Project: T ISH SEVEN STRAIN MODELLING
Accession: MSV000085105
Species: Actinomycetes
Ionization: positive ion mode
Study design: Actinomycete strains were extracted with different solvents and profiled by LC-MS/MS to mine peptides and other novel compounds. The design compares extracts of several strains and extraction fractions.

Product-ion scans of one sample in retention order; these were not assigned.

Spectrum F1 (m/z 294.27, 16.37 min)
msms = [(73.58, 0.12), (196.55, 0.09), (196.58, 0.10), (196.63, 0.32), (196.71, 0.10), (201.93, 0.15), (202.01, 0.57), (202.10, 0.14), (221.35, 1.00), (294.31, 0.39)]

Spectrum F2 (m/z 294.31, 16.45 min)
msms = [(73.58, 0.16), (196.55, 0.09), (196.63, 0.33), (196.71, 0.09), (201.93, 0.16), (202.01, 0.57), (202.10, 0.17), (221.35, 1.00), (294.32, 0.49), (294.36, 0.08)]

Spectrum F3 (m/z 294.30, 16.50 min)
msms = [(73.58, 0.17), (196.55, 0.09), (196.58, 0.08), (196.63, 0.33), (196.71, 0.10), (201.93, 0.15), (202.02, 0.56), (202.10, 0.14), (221.35, 1.00), (294.31, 0.50)]

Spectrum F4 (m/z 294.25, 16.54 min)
msms = [(73.57, 0.14), (82.99, 0.06), (87.39, 0.07), (89.89, 0.04), (196.55, 0.10), (196.63, 0.33), (196.71, 0.10), (202.01, 0.56), (221.35, 1.00), (294.29, 0.43)]

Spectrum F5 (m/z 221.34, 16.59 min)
msms = [(73.57, 0.10), (83.00, 0.07), (87.37, 0.04), (87.39, 0.06), (123.02, 0.03), (196.55, 0.11), (196.63, 0.30), (196.71, 0.11), (202.01, 0.56), (221.34, 1.00)]

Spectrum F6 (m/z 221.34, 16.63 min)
msms = [(73.58, 0.16), (87.39, 0.06), (196.55, 0.12), (196.58, 0.08), (196.63, 0.32), (196.71, 0.10), (201.93, 0.15), (202.02, 0.57), (202.10, 0.15), (221.34, 1.00)]

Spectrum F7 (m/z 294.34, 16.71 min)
msms = [(73.58, 0.06), (73.59, 0.12), (83.00, 0.05), (87.39, 0.07), (87.47, 0.03), (196.63, 0.33), (196.71, 0.10), (202.01, 0.57), (221.35, 1.00), (294.34, 0.36)]

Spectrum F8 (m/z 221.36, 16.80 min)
msms = [(73.58, 0.13), (83.00, 0.06), (84.40, 0.03), (87.39, 0.07), (173.05, 0.04), (196.55, 0.10), (196.63, 0.32), (196.71, 0.11), (202.01, 0.59), (221.37, 1.00)]

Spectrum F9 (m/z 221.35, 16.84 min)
msms = [(73.58, 0.17), (196.55, 0.10), (196.58, 0.08), (196.63, 0.33), (196.70, 0.09), (201.93, 0.17), (202.01, 0.56), (202.10, 0.15), (221.36, 1.00), (221.38, 0.08)]

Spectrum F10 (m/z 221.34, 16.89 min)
msms = [(73.58, 0.16), (196.55, 0.10), (196.58, 0.07), (196.63, 0.31), (196.68, 0.07), (196.71, 0.10), (201.93, 0.15), (202.01, 0.57), (202.09, 0.15), (221.34, 1.00)]

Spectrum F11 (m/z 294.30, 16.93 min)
msms = [(73.57, 0.16), (82.99, 0.06), (87.39, 0.07), (196.55, 0.12), (196.63, 0.32), (196.71, 0.10), (202.01, 0.57), (202.09, 0.17), (221.34, 1.00), (294.27, 0.49)]

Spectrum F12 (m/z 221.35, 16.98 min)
msms = [(73.57, 0.11), (73.58, 0.08), (83.00, 0.07), (87.39, 0.06), (196.58, 0.09), (196.63, 0.32), (196.71, 0.10), (201.93, 0.14), (202.01, 0.56), (221.35, 1.00)]

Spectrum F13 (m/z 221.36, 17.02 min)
msms = [(73.57, 0.11), (83.00, 0.07), (87.39, 0.07), (89.79, 0.03), (119.74, 0.03), (185.42, 0.03), (196.54, 0.09), (196.62, 0.33), (202.01, 0.56), (221.36, 1.00)]

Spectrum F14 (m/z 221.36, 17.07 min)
msms = [(73.58, 0.12), (83.00, 0.06), (83.79, 0.03), (87.37, 0.04), (87.39, 0.07), (196.58, 0.08), (196.63, 0.31), (196.71, 0.12), (202.01, 0.56), (221.35, 1.00)]

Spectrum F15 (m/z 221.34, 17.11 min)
msms = [(73.58, 0.17), (83.00, 0.06), (87.39, 0.06), (183.48, 0.04), (196.54, 0.11), (196.62, 0.33), (196.70, 0.11), (201.66, 0.03), (202.01, 0.55), (221.35, 1.00)]

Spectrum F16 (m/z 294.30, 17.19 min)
msms = [(73.58, 0.17), (82.99, 0.07), (87.39, 0.06), (196.50, 0.04), (196.55, 0.09), (196.63, 0.31), (196.71, 0.12), (202.01, 0.55), (221.36, 1.00), (294.31, 0.48)]

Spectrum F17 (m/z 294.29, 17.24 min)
msms = [(87.39, 0.07), (196.55, 0.09), (196.58, 0.09), (196.63, 0.32), (196.71, 0.10), (201.93, 0.17), (202.01, 0.55), (202.09, 0.15), (221.34, 1.00), (294.31, 0.43)]

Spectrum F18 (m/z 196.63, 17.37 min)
msms = [(55.34, 0.55), (64.04, 0.06), (73.57, 0.53), (82.99, 0.18), (87.37, 0.11), (87.39, 0.22), (100.98, 0.07), (183.49, 0.12), (196.63, 1.00), (196.71, 0.32)]

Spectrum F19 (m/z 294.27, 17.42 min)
msms = [(73.58, 0.14), (196.54, 0.10), (196.57, 0.09), (196.62, 0.34), (196.70, 0.09), (201.92, 0.17), (202.01, 0.57), (202.09, 0.16), (221.34, 1.00), (294.30, 0.42)]

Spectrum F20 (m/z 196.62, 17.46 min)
msms = [(55.34, 0.48), (73.57, 0.47), (82.99, 0.19), (87.39, 0.20), (87.41, 0.14), (196.54, 0.26), (196.58, 0.29), (196.62, 1.00), (196.67, 0.23), (196.70, 0.36)]

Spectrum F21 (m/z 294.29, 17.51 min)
msms = [(73.58, 0.15), (196.55, 0.11), (196.58, 0.08), (196.63, 0.32), (196.71, 0.08), (201.92, 0.15), (202.01, 0.57), (202.09, 0.14), (221.35, 1.00), (294.31, 0.47)]

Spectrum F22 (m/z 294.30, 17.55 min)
msms = [(73.57, 0.16), (82.99, 0.07), (87.39, 0.07), (183.50, 0.03), (196.55, 0.10), (196.63, 0.32), (196.71, 0.11), (202.01, 0.54), (221.36, 1.00), (294.29, 0.49)]

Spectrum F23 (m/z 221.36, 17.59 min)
msms = [(73.58, 0.16), (82.99, 0.05), (87.39, 0.07), (183.49, 0.03), (196.55, 0.11), (196.63, 0.32), (196.71, 0.11), (201.92, 0.16), (202.01, 0.56), (221.36, 1.00)]

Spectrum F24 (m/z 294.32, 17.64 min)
msms = [(73.58, 0.15), (196.55, 0.11), (196.58, 0.08), (196.63, 0.31), (196.71, 0.09), (201.93, 0.15), (202.01, 0.57), (202.09, 0.14), (221.35, 1.00), (294.30, 0.47)]

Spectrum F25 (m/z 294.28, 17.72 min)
msms = [(73.58, 0.14), (82.99, 0.05), (87.39, 0.08), (183.50, 0.04), (196.55, 0.08), (196.63, 0.33), (196.71, 0.10), (202.01, 0.58), (221.36, 1.00), (294.32, 0.45)]

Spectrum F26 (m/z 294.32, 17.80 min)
msms = [(73.57, 0.17), (82.99, 0.04), (87.39, 0.08), (183.30, 0.03), (194.05, 0.03), (196.55, 0.11), (196.63, 0.33), (202.01, 0.55), (221.35, 1.00), (294.29, 0.49)]

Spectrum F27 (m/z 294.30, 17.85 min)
msms = [(73.58, 0.18), (87.39, 0.07), (196.55, 0.10), (196.63, 0.32), (196.71, 0.09), (201.93, 0.15), (202.01, 0.56), (202.09, 0.13), (221.35, 1.00), (294.30, 0.47)]

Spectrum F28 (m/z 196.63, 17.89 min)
msms = [(55.34, 0.48), (73.58, 0.49), (76.01, 0.08), (83.00, 0.22), (87.39, 0.19), (140.47, 0.10), (147.58, 0.08), (196.55, 0.32), (196.63, 1.00), (196.71, 0.30)]

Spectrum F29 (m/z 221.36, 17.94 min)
msms = [(73.57, 0.15), (82.99, 0.06), (87.39, 0.07), (183.51, 0.03), (196.55, 0.11), (196.63, 0.32), (196.71, 0.11), (202.01, 0.57), (202.36, 0.03), (221.37, 1.00)]

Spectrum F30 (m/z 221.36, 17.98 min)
msms = [(73.57, 0.17), (196.55, 0.08), (196.58, 0.08), (196.63, 0.32), (196.67, 0.07), (196.71, 0.09), (201.93, 0.17), (202.01, 0.57), (202.09, 0.17), (221.37, 1.00)]

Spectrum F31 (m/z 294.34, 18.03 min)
msms = [(73.58, 0.13), (83.00, 0.07), (87.39, 0.07), (196.55, 0.09), (196.63, 0.29), (196.67, 0.05), (196.71, 0.10), (202.01, 0.56), (221.37, 1.00), (294.31, 0.44)]

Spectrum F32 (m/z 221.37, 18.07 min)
msms = [(73.58, 0.12), (75.88, 0.03), (83.00, 0.05), (87.39, 0.07), (106.31, 0.03), (196.55, 0.10), (196.63, 0.32), (196.71, 0.10), (202.01, 0.54), (221.37, 1.00)]

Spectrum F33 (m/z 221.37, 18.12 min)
msms = [(73.58, 0.14), (87.39, 0.07), (196.55, 0.09), (196.58, 0.08), (196.63, 0.33), (196.71, 0.09), (201.93, 0.15), (202.01, 0.58), (202.10, 0.17), (221.36, 1.00)]

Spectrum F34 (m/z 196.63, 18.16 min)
msms = [(55.34, 0.50), (73.58, 0.35), (83.00, 0.17), (87.39, 0.21), (89.95, 0.08), (140.46, 0.10), (183.50, 0.11), (196.55, 0.33), (196.63, 1.00), (196.71, 0.29)]

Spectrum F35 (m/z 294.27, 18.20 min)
msms = [(73.58, 0.13), (82.99, 0.05), (87.39, 0.06), (183.50, 0.03), (196.55, 0.11), (196.63, 0.33), (196.71, 0.09), (202.01, 0.57), (221.34, 1.00), (294.32, 0.45)]

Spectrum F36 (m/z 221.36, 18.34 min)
msms = [(73.58, 0.14), (82.99, 0.05), (87.37, 0.04), (87.39, 0.07), (183.49, 0.03), (196.55, 0.12), (196.63, 0.32), (196.71, 0.08), (202.01, 0.55), (221.36, 1.00)]

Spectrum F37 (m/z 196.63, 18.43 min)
msms = [(55.33, 0.51), (73.58, 0.52), (82.99, 0.17), (87.39, 0.18), (183.49, 0.11), (196.55, 0.25), (196.58, 0.28), (196.63, 1.00), (196.68, 0.17), (196.71, 0.31)]

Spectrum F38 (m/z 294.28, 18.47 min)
msms = [(73.57, 0.15), (82.99, 0.04), (87.39, 0.06), (183.49, 0.04), (196.55, 0.10), (196.63, 0.31), (196.71, 0.09), (202.01, 0.57), (221.35, 1.00), (294.29, 0.46)]

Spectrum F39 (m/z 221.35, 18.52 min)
msms = [(73.58, 0.16), (82.99, 0.07), (87.39, 0.05), (134.19, 0.03), (154.97, 0.02), (196.55, 0.11), (196.63, 0.31), (196.71, 0.12), (202.02, 0.56), (221.34, 1.00)]

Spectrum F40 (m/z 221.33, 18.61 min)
msms = [(73.57, 0.07), (73.58, 0.13), (82.99, 0.05), (87.39, 0.07), (183.49, 0.03), (196.55, 0.09), (196.63, 0.32), (196.71, 0.09), (202.01, 0.57), (221.33, 1.00)]

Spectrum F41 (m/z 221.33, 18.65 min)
msms = [(73.58, 0.13), (82.99, 0.06), (87.39, 0.09), (196.55, 0.11), (196.63, 0.33), (196.71, 0.10), (201.93, 0.17), (202.01, 0.57), (202.10, 0.17), (221.34, 1.00)]

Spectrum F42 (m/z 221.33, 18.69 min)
msms = [(73.59, 0.12), (82.99, 0.06), (87.39, 0.07), (87.41, 0.04), (140.17, 0.03), (196.55, 0.11), (196.63, 0.33), (196.71, 0.11), (202.01, 0.58), (221.33, 1.00)]

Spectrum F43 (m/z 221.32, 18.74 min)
msms = [(73.58, 0.12), (82.99, 0.04), (87.39, 0.07), (149.40, 0.03), (183.50, 0.04), (196.55, 0.10), (196.63, 0.31), (196.71, 0.09), (202.01, 0.56), (221.32, 1.00)]

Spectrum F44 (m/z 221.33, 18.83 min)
msms = [(73.56, 0.15), (82.99, 0.06), (87.39, 0.08), (95.47, 0.02), (183.44, 0.03), (196.55, 0.10), (196.63, 0.32), (196.71, 0.08), (202.01, 0.56), (221.33, 1.00)]

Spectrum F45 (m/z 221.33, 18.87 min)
msms = [(73.58, 0.13), (82.99, 0.06), (87.39, 0.07), (138.00, 0.03), (183.51, 0.03), (196.55, 0.11), (196.63, 0.34), (196.71, 0.09), (202.01, 0.55), (221.33, 1.00)]

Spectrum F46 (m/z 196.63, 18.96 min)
msms = [(55.33, 0.51), (73.57, 0.21), (73.58, 0.47), (82.99, 0.19), (87.39, 0.23), (196.55, 0.30), (196.58, 0.32), (196.63, 1.00), (196.68, 0.23), (196.71, 0.29)]

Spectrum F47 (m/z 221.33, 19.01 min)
msms = [(73.58, 0.16), (82.99, 0.07), (87.39, 0.07), (196.55, 0.10), (196.63, 0.32), (196.71, 0.10), (201.93, 0.16), (202.01, 0.54), (202.09, 0.16), (221.33, 1.00)]

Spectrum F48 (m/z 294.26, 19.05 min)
msms = [(73.57, 0.15), (82.99, 0.06), (87.39, 0.06), (87.41, 0.04), (196.55, 0.10), (196.63, 0.31), (196.71, 0.10), (202.01, 0.56), (221.34, 1.00), (294.27, 0.49)]

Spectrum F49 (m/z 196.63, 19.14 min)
msms = [(55.33, 0.53), (73.58, 0.14), (73.58, 0.42), (82.99, 0.19), (87.39, 0.21), (196.55, 0.31), (196.58, 0.26), (196.63, 1.00), (196.68, 0.18), (196.71, 0.33)]

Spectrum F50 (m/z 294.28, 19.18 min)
msms = [(73.58, 0.15), (82.99, 0.06), (87.39, 0.07), (196.55, 0.10), (196.63, 0.32), (196.71, 0.11), (201.93, 0.16), (202.01, 0.56), (221.33, 1.00), (294.30, 0.49)]

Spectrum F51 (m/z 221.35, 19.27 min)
msms = [(73.57, 0.17), (87.39, 0.07), (196.55, 0.09), (196.58, 0.08), (196.63, 0.33), (196.71, 0.10), (201.93, 0.16), (202.01, 0.56), (202.09, 0.16), (221.34, 1.00)]

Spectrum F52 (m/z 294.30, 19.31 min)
msms = [(73.58, 0.14), (82.99, 0.05), (87.39, 0.07), (196.55, 0.11), (196.63, 0.34), (196.71, 0.10), (202.01, 0.56), (221.33, 1.00), (260.76, 0.03), (294.31, 0.47)]

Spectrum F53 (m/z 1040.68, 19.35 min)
msms = [(294.29, 1.00), (312.03, 0.11), (331.99, 0.34), (359.74, 0.08), (363.85, 0.07), (560.39, 0.07), (561.94, 0.10), (786.52, 0.20), (857.93, 0.18), (876.84, 0.09)]

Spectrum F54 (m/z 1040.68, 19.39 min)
msms = [(294.22, 0.11), (294.28, 1.00), (294.34, 0.14), (331.99, 0.41), (359.56, 0.11), (363.84, 0.09), (560.42, 0.09), (561.96, 0.12), (786.52, 0.14), (857.85, 0.14)]

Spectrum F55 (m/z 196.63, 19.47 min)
msms = [(55.34, 0.50), (73.58, 0.49), (82.99, 0.16), (87.39, 0.17), (196.55, 0.29), (196.59, 0.21), (196.60, 0.14), (196.63, 1.00), (196.68, 0.14), (196.71, 0.27)]

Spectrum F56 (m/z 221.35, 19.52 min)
msms = [(73.57, 0.17), (87.39, 0.06), (196.55, 0.12), (196.59, 0.10), (196.63, 0.31), (196.71, 0.10), (201.93, 0.16), (202.01, 0.56), (202.09, 0.16), (221.35, 1.00)]

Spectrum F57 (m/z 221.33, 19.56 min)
msms = [(73.57, 0.07), (73.57, 0.14), (196.55, 0.10), (196.59, 0.08), (196.63, 0.33), (196.72, 0.10), (201.93, 0.15), (202.01, 0.59), (202.10, 0.16), (221.33, 1.00)]

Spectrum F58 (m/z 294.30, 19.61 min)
msms = [(82.99, 0.06), (196.56, 0.10), (196.59, 0.10), (196.64, 0.32), (196.72, 0.10), (201.93, 0.16), (202.02, 0.58), (202.10, 0.16), (221.34, 1.00), (294.31, 0.46)]

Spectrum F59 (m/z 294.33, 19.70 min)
msms = [(73.57, 0.15), (196.56, 0.11), (196.59, 0.08), (196.64, 0.33), (196.72, 0.10), (201.93, 0.16), (202.02, 0.57), (202.10, 0.15), (221.34, 1.00), (294.27, 0.46)]

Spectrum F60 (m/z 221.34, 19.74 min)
msms = [(73.57, 0.12), (82.99, 0.06), (87.39, 0.06), (129.09, 0.03), (183.55, 0.03), (196.55, 0.10), (196.63, 0.31), (196.72, 0.11), (202.02, 0.55), (221.34, 1.00)]

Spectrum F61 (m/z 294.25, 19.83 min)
msms = [(73.57, 0.17), (196.56, 0.10), (196.59, 0.08), (196.64, 0.32), (196.72, 0.10), (201.93, 0.16), (202.02, 0.57), (202.10, 0.15), (221.33, 1.00), (294.29, 0.48)]

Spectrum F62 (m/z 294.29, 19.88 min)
msms = [(73.58, 0.14), (196.56, 0.10), (196.59, 0.08), (196.64, 0.30), (196.72, 0.11), (201.93, 0.15), (202.02, 0.56), (202.10, 0.13), (221.33, 1.00), (294.30, 0.46)]

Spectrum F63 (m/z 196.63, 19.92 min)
msms = [(55.33, 0.50), (73.57, 0.13), (73.58, 0.43), (82.99, 0.20), (87.39, 0.22), (196.55, 0.28), (196.59, 0.30), (196.64, 1.00), (196.68, 0.22), (196.72, 0.31)]

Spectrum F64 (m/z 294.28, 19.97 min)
msms = [(87.39, 0.07), (196.55, 0.12), (196.58, 0.10), (196.63, 0.33), (196.71, 0.10), (201.93, 0.16), (202.01, 0.56), (202.10, 0.16), (221.34, 1.00), (294.31, 0.46)]

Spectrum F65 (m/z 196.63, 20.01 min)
msms = [(55.33, 0.46), (73.57, 0.33), (73.58, 0.24), (73.58, 0.18), (82.99, 0.15), (87.39, 0.26), (196.55, 0.26), (196.59, 0.21), (196.63, 1.00), (196.71, 0.34)]

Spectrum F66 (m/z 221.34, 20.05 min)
msms = [(73.57, 0.18), (196.55, 0.11), (196.58, 0.08), (196.63, 0.33), (196.71, 0.09), (201.93, 0.17), (202.02, 0.55), (202.10, 0.16), (221.31, 0.08), (221.33, 1.00)]

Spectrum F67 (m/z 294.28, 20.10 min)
msms = [(73.57, 0.09), (82.99, 0.06), (87.39, 0.07), (196.55, 0.10), (196.63, 0.31), (196.71, 0.11), (202.01, 0.57), (202.18, 0.03), (221.34, 1.00), (294.28, 0.33)]

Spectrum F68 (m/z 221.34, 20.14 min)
msms = [(73.58, 0.12), (82.99, 0.06), (87.39, 0.07), (122.35, 0.03), (183.57, 0.03), (196.55, 0.10), (196.63, 0.32), (196.71, 0.10), (202.01, 0.57), (221.33, 1.00)]

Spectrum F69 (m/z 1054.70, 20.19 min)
msms = [(294.27, 1.00), (331.96, 0.39), (359.65, 0.08), (363.85, 0.08), (560.57, 0.07), (562.12, 0.11), (786.54, 0.15), (809.41, 0.11), (858.15, 0.13), (998.85, 0.08)]

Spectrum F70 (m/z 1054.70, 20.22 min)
msms = [(294.27, 1.00), (294.30, 0.29), (294.34, 0.11), (331.96, 0.35), (359.66, 0.08), (560.18, 0.08), (562.11, 0.11), (786.54, 0.18), (809.35, 0.09), (857.89, 0.14)]

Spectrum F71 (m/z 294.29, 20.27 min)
msms = [(73.57, 0.17), (196.55, 0.11), (196.63, 0.33), (196.71, 0.10), (201.93, 0.17), (202.01, 0.57), (202.10, 0.15), (221.35, 1.00), (294.29, 0.48), (294.33, 0.09)]

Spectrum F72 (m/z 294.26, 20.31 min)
msms = [(73.57, 0.20), (82.99, 0.05), (87.37, 0.04), (87.39, 0.09), (196.55, 0.11), (196.63, 0.34), (202.02, 0.57), (202.10, 0.14), (221.34, 1.00), (294.29, 0.50)]

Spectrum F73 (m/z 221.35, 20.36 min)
msms = [(73.57, 0.17), (82.99, 0.05), (87.39, 0.06), (104.55, 0.03), (183.60, 0.03), (196.55, 0.10), (196.63, 0.31), (196.71, 0.10), (202.01, 0.56), (221.35, 1.00)]

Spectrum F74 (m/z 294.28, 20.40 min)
msms = [(73.57, 0.17), (196.55, 0.10), (196.58, 0.09), (196.63, 0.33), (196.71, 0.10), (201.93, 0.14), (202.02, 0.56), (202.10, 0.16), (221.34, 1.00), (294.26, 0.48)]

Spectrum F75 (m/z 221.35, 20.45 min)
msms = [(73.57, 0.11), (82.99, 0.05), (87.39, 0.06), (89.61, 0.03), (89.95, 0.03), (196.55, 0.11), (196.63, 0.33), (196.71, 0.11), (202.01, 0.56), (221.35, 1.00)]

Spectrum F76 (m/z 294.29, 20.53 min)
msms = [(73.57, 0.15), (82.99, 0.06), (87.39, 0.06), (196.55, 0.10), (196.63, 0.33), (196.71, 0.10), (202.02, 0.57), (202.10, 0.15), (221.34, 1.00), (294.27, 0.50)]

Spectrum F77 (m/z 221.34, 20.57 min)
msms = [(73.57, 0.14), (82.99, 0.07), (87.39, 0.08), (98.95, 0.03), (183.63, 0.05), (196.55, 0.10), (196.63, 0.31), (196.71, 0.10), (202.01, 0.58), (221.33, 1.00)]

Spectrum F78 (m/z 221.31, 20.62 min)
msms = [(73.57, 0.11), (73.58, 0.08), (87.39, 0.08), (196.55, 0.10), (196.63, 0.33), (196.72, 0.11), (201.93, 0.17), (202.01, 0.58), (202.09, 0.15), (221.31, 1.00)]

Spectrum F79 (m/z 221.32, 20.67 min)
msms = [(73.57, 0.13), (82.99, 0.06), (87.40, 0.08), (87.42, 0.04), (196.56, 0.10), (196.64, 0.30), (196.72, 0.10), (201.93, 0.14), (202.01, 0.56), (221.32, 1.00)]

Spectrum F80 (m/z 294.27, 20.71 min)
msms = [(73.57, 0.16), (82.99, 0.05), (87.39, 0.06), (183.62, 0.03), (196.55, 0.09), (196.63, 0.35), (196.71, 0.10), (202.01, 0.58), (221.33, 1.00), (294.26, 0.49)]

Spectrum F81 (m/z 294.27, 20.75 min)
msms = [(73.57, 0.13), (87.39, 0.07), (196.55, 0.11), (196.63, 0.31), (196.71, 0.11), (201.93, 0.16), (202.01, 0.55), (202.10, 0.15), (221.34, 1.00), (294.28, 0.47)]

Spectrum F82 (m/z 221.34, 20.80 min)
msms = [(62.30, 0.03), (73.58, 0.15), (82.99, 0.07), (87.39, 0.07), (156.50, 0.03), (196.56, 0.11), (196.64, 0.33), (196.72, 0.11), (202.01, 0.57), (221.34, 1.00)]

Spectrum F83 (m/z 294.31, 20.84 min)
msms = [(73.58, 0.15), (82.99, 0.06), (87.40, 0.05), (196.56, 0.10), (196.64, 0.32), (196.72, 0.10), (202.01, 0.56), (221.33, 1.00), (263.57, 0.03), (294.32, 0.46)]

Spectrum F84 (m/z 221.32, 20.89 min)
msms = [(73.58, 0.13), (82.99, 0.05), (196.55, 0.10), (196.58, 0.08), (196.63, 0.33), (196.71, 0.12), (201.93, 0.15), (202.02, 0.55), (202.10, 0.15), (221.32, 1.00)]

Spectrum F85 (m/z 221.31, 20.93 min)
msms = [(73.58, 0.14), (196.56, 0.09), (196.59, 0.09), (196.64, 0.32), (196.68, 0.08), (196.72, 0.11), (201.93, 0.16), (202.02, 0.57), (202.10, 0.14), (221.32, 1.00)]

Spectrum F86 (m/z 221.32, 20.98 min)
msms = [(73.57, 0.10), (82.99, 0.05), (87.40, 0.06), (145.88, 0.03), (183.62, 0.03), (196.59, 0.08), (196.64, 0.33), (196.72, 0.10), (202.01, 0.58), (221.32, 1.00)]

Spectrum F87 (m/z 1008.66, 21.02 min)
msms = [(294.29, 1.00), (331.97, 0.33), (363.85, 0.08), (561.45, 0.07), (562.21, 0.14), (685.45, 0.29), (786.53, 0.15), (857.79, 0.12), (876.36, 0.06), (876.57, 0.07)]

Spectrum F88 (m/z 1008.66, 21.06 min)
msms = [(294.22, 0.20), (294.25, 1.00), (331.97, 0.41), (562.22, 0.13), (667.43, 0.15), (685.45, 0.93), (764.46, 0.09), (786.54, 0.15), (877.56, 0.15), (895.58, 0.12)]

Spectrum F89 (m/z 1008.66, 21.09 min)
msms = [(294.24, 0.24), (294.28, 1.00), (331.97, 0.43), (363.85, 0.09), (562.20, 0.15), (685.45, 0.21), (686.45, 0.46), (786.54, 0.18), (809.50, 0.08), (857.78, 0.15)]

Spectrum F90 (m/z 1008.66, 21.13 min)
msms = [(294.29, 1.00), (294.34, 0.10), (331.99, 0.38), (562.21, 0.12), (685.45, 0.21), (686.45, 0.39), (786.54, 0.14), (858.04, 0.10), (878.56, 0.13), (896.57, 0.10)]

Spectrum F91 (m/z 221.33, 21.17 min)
msms = [(73.57, 0.14), (87.40, 0.07), (196.56, 0.10), (196.59, 0.08), (196.64, 0.34), (196.72, 0.09), (201.93, 0.14), (202.02, 0.55), (202.10, 0.13), (221.33, 1.00)]

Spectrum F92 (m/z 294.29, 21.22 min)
msms = [(73.58, 0.15), (82.99, 0.06), (87.40, 0.06), (183.63, 0.03), (196.56, 0.09), (196.64, 0.31), (196.72, 0.09), (202.01, 0.56), (221.32, 1.00), (294.30, 0.45)]

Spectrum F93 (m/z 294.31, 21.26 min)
msms = [(73.58, 0.11), (82.99, 0.06), (87.40, 0.07), (196.56, 0.08), (196.64, 0.31), (196.72, 0.11), (201.93, 0.17), (202.01, 0.56), (221.32, 1.00), (294.31, 0.40)]

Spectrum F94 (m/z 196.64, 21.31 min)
msms = [(55.33, 0.51), (73.57, 0.36), (73.58, 0.34), (82.99, 0.15), (87.42, 0.15), (196.56, 0.34), (196.59, 0.30), (196.64, 1.00), (196.69, 0.24), (196.72, 0.33)]

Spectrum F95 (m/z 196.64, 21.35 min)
msms = [(55.33, 0.54), (73.58, 0.53), (73.58, 0.14), (82.99, 0.20), (87.40, 0.22), (196.56, 0.33), (196.59, 0.29), (196.64, 1.00), (196.69, 0.16), (196.72, 0.32)]

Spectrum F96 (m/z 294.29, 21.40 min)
msms = [(73.57, 0.12), (82.99, 0.07), (87.39, 0.07), (87.42, 0.05), (196.56, 0.10), (196.64, 0.33), (196.72, 0.09), (202.01, 0.55), (221.33, 1.00), (294.30, 0.43)]

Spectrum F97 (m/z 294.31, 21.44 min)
msms = [(73.57, 0.14), (87.40, 0.08), (196.56, 0.10), (196.64, 0.31), (196.72, 0.10), (201.94, 0.16), (202.02, 0.55), (202.10, 0.15), (221.32, 1.00), (294.29, 0.46)]

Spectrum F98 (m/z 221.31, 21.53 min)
msms = [(73.56, 0.12), (83.00, 0.05), (87.40, 0.05), (98.98, 0.03), (183.62, 0.04), (196.56, 0.10), (196.64, 0.31), (196.72, 0.08), (202.02, 0.56), (221.31, 1.00)]

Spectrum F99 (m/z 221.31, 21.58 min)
msms = [(73.57, 0.15), (87.40, 0.06), (196.56, 0.09), (196.59, 0.06), (196.64, 0.32), (196.72, 0.10), (201.94, 0.15), (202.02, 0.57), (202.10, 0.14), (221.31, 1.00)]

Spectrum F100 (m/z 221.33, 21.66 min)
msms = [(73.57, 0.11), (87.40, 0.08), (196.56, 0.11), (196.59, 0.08), (196.64, 0.32), (196.72, 0.11), (201.93, 0.17), (202.01, 0.56), (202.10, 0.16), (221.32, 1.00)]

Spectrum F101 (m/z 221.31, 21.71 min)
msms = [(73.58, 0.11), (83.00, 0.06), (87.40, 0.05), (183.41, 0.03), (196.56, 0.09), (196.64, 0.32), (196.72, 0.11), (202.02, 0.57), (202.10, 0.16), (221.31, 1.00)]

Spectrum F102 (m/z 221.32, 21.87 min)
msms = [(73.57, 0.16), (83.00, 0.06), (87.40, 0.06), (176.61, 0.03), (182.97, 0.03), (196.56, 0.10), (196.64, 0.34), (196.72, 0.10), (202.02, 0.57), (221.33, 1.00)]

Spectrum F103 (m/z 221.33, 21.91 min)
msms = [(73.57, 0.10), (73.57, 0.08), (73.58, 0.08), (196.56, 0.10), (196.64, 0.34), (196.72, 0.08), (201.94, 0.14), (202.02, 0.58), (202.10, 0.15), (221.33, 1.00)]

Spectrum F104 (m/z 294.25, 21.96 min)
msms = [(73.57, 0.15), (196.56, 0.09), (196.59, 0.07), (196.64, 0.31), (196.72, 0.10), (201.94, 0.17), (202.02, 0.57), (202.10, 0.17), (221.33, 1.00), (294.29, 0.49)]

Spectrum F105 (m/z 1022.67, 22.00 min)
msms = [(294.30, 1.00), (331.99, 0.44), (561.39, 0.09), (562.16, 0.15), (667.44, 0.15), (681.48, 0.10), (685.45, 0.86), (786.55, 0.17), (891.58, 0.13), (909.59, 0.10)]

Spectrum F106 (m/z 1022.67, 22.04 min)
msms = [(294.24, 0.11), (294.28, 0.44), (294.31, 0.12), (331.98, 0.20), (441.27, 0.13), (554.35, 0.10), (667.44, 0.18), (685.45, 1.00), (891.58, 0.12), (909.59, 0.16)]

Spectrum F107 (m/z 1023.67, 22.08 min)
msms = [(294.28, 0.90), (331.99, 0.37), (441.27, 0.13), (667.44, 0.11), (668.44, 0.17), (685.45, 0.69), (686.45, 1.00), (786.56, 0.15), (892.59, 0.18), (910.59, 0.22)]

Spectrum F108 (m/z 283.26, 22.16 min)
msms = [(73.57, 0.17), (196.56, 0.11), (196.59, 0.10), (196.64, 0.31), (196.72, 0.11), (201.94, 0.15), (202.02, 0.57), (202.10, 0.15), (221.31, 0.08), (221.33, 1.00)]

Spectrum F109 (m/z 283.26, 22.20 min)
msms = [(73.57, 0.16), (196.56, 0.10), (196.59, 0.08), (196.64, 0.32), (196.72, 0.10), (201.94, 0.15), (202.02, 0.55), (202.10, 0.16), (221.32, 1.00), (283.26, 0.07)]

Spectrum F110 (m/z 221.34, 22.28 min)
msms = [(67.19, 0.03), (73.57, 0.17), (83.00, 0.07), (87.39, 0.07), (183.58, 0.03), (196.56, 0.09), (196.64, 0.32), (196.72, 0.12), (202.02, 0.57), (221.33, 1.00)]

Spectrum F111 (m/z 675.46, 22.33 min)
msms = [(196.56, 0.11), (196.59, 0.08), (196.64, 0.33), (196.72, 0.10), (201.93, 0.13), (202.02, 0.56), (202.10, 0.15), (221.34, 1.00), (294.23, 0.46), (332.01, 0.16)]

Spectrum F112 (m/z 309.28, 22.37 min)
msms = [(83.00, 0.05), (87.40, 0.06), (87.42, 0.04), (196.56, 0.08), (196.64, 0.32), (196.72, 0.08), (202.02, 0.59), (202.37, 0.03), (221.32, 1.00), (294.32, 0.47)]

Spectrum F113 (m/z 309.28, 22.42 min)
msms = [(87.40, 0.08), (196.56, 0.10), (196.64, 0.32), (196.72, 0.10), (201.94, 0.16), (202.02, 0.57), (202.10, 0.15), (221.33, 1.00), (294.27, 0.08), (294.31, 0.47)]

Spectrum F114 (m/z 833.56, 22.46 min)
msms = [(221.29, 0.04), (221.32, 1.00), (294.32, 0.46), (312.03, 0.04), (331.99, 0.19), (363.84, 0.04), (551.30, 0.16), (560.20, 0.06), (786.56, 0.09), (809.45, 0.04)]

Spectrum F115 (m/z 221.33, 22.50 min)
msms = [(73.57, 0.12), (83.00, 0.06), (87.39, 0.06), (147.69, 0.03), (196.56, 0.10), (196.64, 0.31), (196.72, 0.10), (201.93, 0.15), (202.01, 0.58), (221.34, 1.00)]

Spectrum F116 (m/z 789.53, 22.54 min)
msms = [(221.34, 1.00), (294.23, 0.03), (294.29, 0.45), (312.03, 0.04), (332.00, 0.18), (363.84, 0.05), (507.28, 0.13), (562.09, 0.06), (562.47, 0.03), (786.55, 0.09)]

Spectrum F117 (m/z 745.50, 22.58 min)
msms = [(196.56, 0.10), (196.64, 0.31), (196.72, 0.09), (201.93, 0.15), (202.02, 0.56), (202.10, 0.16), (221.34, 1.00), (294.28, 0.47), (331.98, 0.17), (463.25, 0.19)]

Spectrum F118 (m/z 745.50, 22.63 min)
msms = [(196.55, 0.10), (196.63, 0.31), (196.71, 0.09), (201.93, 0.15), (202.02, 0.56), (221.34, 1.00), (294.23, 0.48), (331.99, 0.18), (463.25, 0.12), (562.07, 0.06)]
